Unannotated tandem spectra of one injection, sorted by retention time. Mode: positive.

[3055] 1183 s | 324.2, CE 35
strong (>30%): 268.1

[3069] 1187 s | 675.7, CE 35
strong (>30%): 351.1 493.2 494.8 513.3 554.9 578.0 616.8 670.0
medium (5-30%): 629.0 657.1

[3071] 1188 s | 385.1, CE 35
strong (>30%): 277.0 294.9 325.0 349.1 367.0
medium (5-30%): 259.1 265.0 307.0 336.9

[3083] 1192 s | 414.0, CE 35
strong (>30%): 324.0
medium (5-30%): 294.0 395.9
weak (<5%): 395.2

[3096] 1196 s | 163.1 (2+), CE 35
strong (>30%): 116.8 144.9
medium (5-30%): 84.8 96.9 106.9 114.9 126.8 135.0
weak (<5%): 88.9 102.8

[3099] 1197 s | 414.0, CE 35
strong (>30%): 324.1
medium (5-30%): 294.0 395.9

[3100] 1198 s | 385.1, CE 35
strong (>30%): 277.0 294.9 325.0 349.1 367.0
medium (5-30%): 259.0 265.0 307.0 337.0
weak (<5%): 331.0

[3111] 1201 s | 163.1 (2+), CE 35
strong (>30%): 116.9 144.8
medium (5-30%): 84.9 96.8 106.8 114.9 126.8 134.9

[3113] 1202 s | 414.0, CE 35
strong (>30%): 324.1
medium (5-30%): 294.1 395.9

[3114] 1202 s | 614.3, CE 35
strong (>30%): 271.4 434.2 452.2 461.1 570.7 596.3 597.5
medium (5-30%): 253.1 308.3 316.1 494.5 521.2 523.5 584.1 598.4

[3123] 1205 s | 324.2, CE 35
strong (>30%): 268.1

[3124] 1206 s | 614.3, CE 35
strong (>30%): 307.6 443.4 452.0 483.9 568.3 579.7
medium (5-30%): 267.4 272.0 283.1 305.2 306.3 353.4 468.3 494.2 550.3 569.4 596.3 597.0
weak (<5%): 473.0

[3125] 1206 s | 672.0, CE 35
strong (>30%): 473.5 481.2 508.8 574.0
medium (5-30%): 265.3 348.3 355.8 490.9 537.9 557.2

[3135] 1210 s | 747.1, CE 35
strong (>30%): 490.2 567.3 670.9 731.0
medium (5-30%): 530.6 555.2 607.1 649.0

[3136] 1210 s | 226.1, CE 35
strong (>30%): 208.0 208.9 210.1
medium (5-30%): 152.2 180.0 182.0 184.9 190.3 190.9 198.1
weak (<5%): 120.0

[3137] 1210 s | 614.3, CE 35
strong (>30%): 305.2 307.5 385.2 416.3 422.1 429.1 457.3 479.9 493.7 578.1 597.4
medium (5-30%): 309.1 322.9 371.4 453.0 455.2 479.1 554.3 567.8 570.5

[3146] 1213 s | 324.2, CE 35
strong (>30%): 268.1

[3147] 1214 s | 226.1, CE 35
strong (>30%): 208.0 208.8 210.0
medium (5-30%): 120.0 180.0 190.4 191.0 198.0
weak (<5%): 183.0 185.0 211.8

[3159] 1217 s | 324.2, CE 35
strong (>30%): 268.2

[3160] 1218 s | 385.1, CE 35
strong (>30%): 276.9 295.0 325.0 349.0 367.0
medium (5-30%): 259.1 265.0 306.9
weak (<5%): 337.0

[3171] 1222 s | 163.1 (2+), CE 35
strong (>30%): 116.9 144.9
medium (5-30%): 84.8 96.9 107.0 114.9 126.9 135.0

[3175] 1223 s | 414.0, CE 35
strong (>30%): 324.0
medium (5-30%): 294.1 395.9

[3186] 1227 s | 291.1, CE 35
strong (>30%): 175.0

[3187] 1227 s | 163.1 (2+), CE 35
strong (>30%): 116.9 144.9
medium (5-30%): 84.9 96.9 106.9 115.0 127.0 134.9

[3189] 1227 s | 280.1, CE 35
strong (>30%): 262.1
medium (5-30%): 265.0

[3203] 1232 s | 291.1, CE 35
strong (>30%): 175.0

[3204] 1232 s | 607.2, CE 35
strong (>30%): 427.0
medium (5-30%): 284.9 322.9 324.9 457.1 460.2 474.9 478.1 588.6 589.2
weak (<5%): 416.9

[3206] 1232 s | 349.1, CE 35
strong (>30%): 175.0

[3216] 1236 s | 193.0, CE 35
strong (>30%): 174.8
medium (5-30%): 146.9

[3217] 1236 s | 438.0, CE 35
strong (>30%): 394.0

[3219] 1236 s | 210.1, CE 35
strong (>30%): 192.8
medium (5-30%): 174.9

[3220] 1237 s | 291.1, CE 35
strong (>30%): 175.1

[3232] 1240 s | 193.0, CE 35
strong (>30%): 174.8
medium (5-30%): 146.9

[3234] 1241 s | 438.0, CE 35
strong (>30%): 394.0

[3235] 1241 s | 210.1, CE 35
strong (>30%): 192.8
weak (<5%): 174.9

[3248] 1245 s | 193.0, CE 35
strong (>30%): 174.8
medium (5-30%): 146.8

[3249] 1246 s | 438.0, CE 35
strong (>30%): 394.0

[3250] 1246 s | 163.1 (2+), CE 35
strong (>30%): 117.0 144.9
medium (5-30%): 84.7 88.9 96.9 107.0 114.9 126.9 134.9

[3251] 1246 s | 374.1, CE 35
strong (>30%): 182.0
medium (5-30%): 136.0 165.0

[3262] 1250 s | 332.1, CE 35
strong (>30%): 314.2
medium (5-30%): 152.0 170.1

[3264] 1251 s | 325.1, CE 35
strong (>30%): 269.2 289.8 308.1
medium (5-30%): 162.8 163.9 254.0 259.9 268.2 270.2 272.1
weak (<5%): 144.9 232.9 271.5 280.1

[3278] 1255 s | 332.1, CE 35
strong (>30%): 314.1
medium (5-30%): 152.0 170.1

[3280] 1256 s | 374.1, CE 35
strong (>30%): 182.0
medium (5-30%): 136.1 165.0 356.2
weak (<5%): 328.0

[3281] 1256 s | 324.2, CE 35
strong (>30%): 268.2

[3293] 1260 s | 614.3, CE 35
strong (>30%): 307.1 422.2 434.1 456.1 508.1 515.9 540.5 552.3 590.6 596.7
medium (5-30%): 439.8 470.7

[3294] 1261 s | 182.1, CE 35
strong (>30%): 164.9
medium (5-30%): 135.9

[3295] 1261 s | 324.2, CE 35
strong (>30%): 268.2

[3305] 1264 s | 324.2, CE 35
strong (>30%): 268.1

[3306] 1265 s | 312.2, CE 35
strong (>30%): 132.0 294.1
medium (5-30%): 162.8 221.9 302.9

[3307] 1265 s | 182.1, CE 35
strong (>30%): 164.9
medium (5-30%): 135.9

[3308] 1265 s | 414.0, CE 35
strong (>30%): 324.0 395.3
medium (5-30%): 294.1 378.2 396.2

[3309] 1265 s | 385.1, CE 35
strong (>30%): 276.9 295.0 325.0 349.1 367.0
medium (5-30%): 259.0 265.0 307.0 331.0 337.0

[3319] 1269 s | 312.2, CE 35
strong (>30%): 132.0 294.1
medium (5-30%): 295.2 303.0
weak (<5%): 284.1

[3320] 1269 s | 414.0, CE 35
strong (>30%): 324.1
medium (5-30%): 294.0 395.2 395.9
weak (<5%): 378.0

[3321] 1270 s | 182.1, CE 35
strong (>30%): 164.9
medium (5-30%): 136.0

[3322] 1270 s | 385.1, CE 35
strong (>30%): 276.9 295.0 325.0 349.1 367.0
medium (5-30%): 259.1 265.1 306.9 336.8
weak (<5%): 319.0

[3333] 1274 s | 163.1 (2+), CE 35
strong (>30%): 116.9 144.9
medium (5-30%): 84.8 96.9 106.9 115.0 126.9 135.0

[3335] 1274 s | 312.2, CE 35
strong (>30%): 132.0
medium (5-30%): 162.7 222.1 293.5 294.2 303.1
weak (<5%): 208.1 276.0

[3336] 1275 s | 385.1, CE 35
strong (>30%): 277.0 294.9 325.1 349.1 367.1
medium (5-30%): 258.9 264.9 307.0 337.0
weak (<5%): 331.0

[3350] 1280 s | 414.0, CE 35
strong (>30%): 324.0
medium (5-30%): 294.1 395.2 396.0
weak (<5%): 377.6

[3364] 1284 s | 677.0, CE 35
strong (>30%): 485.1 581.0
medium (5-30%): 309.1 436.8 494.9 497.1 560.9 630.7

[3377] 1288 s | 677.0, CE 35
strong (>30%): 393.2 452.9 485.0 496.7 550.5 556.0 578.8 587.0 630.9 640.7
medium (5-30%): 370.1 501.4 526.3

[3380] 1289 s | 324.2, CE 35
strong (>30%): 268.2

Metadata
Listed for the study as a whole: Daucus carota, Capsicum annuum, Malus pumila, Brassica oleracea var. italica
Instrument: LTQ-FT (Thermo Fisher Scientific)
This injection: isolate: KDRI2022_SE62_KP007; tissue: flesh of fruit; organism: Vitis sp.
Data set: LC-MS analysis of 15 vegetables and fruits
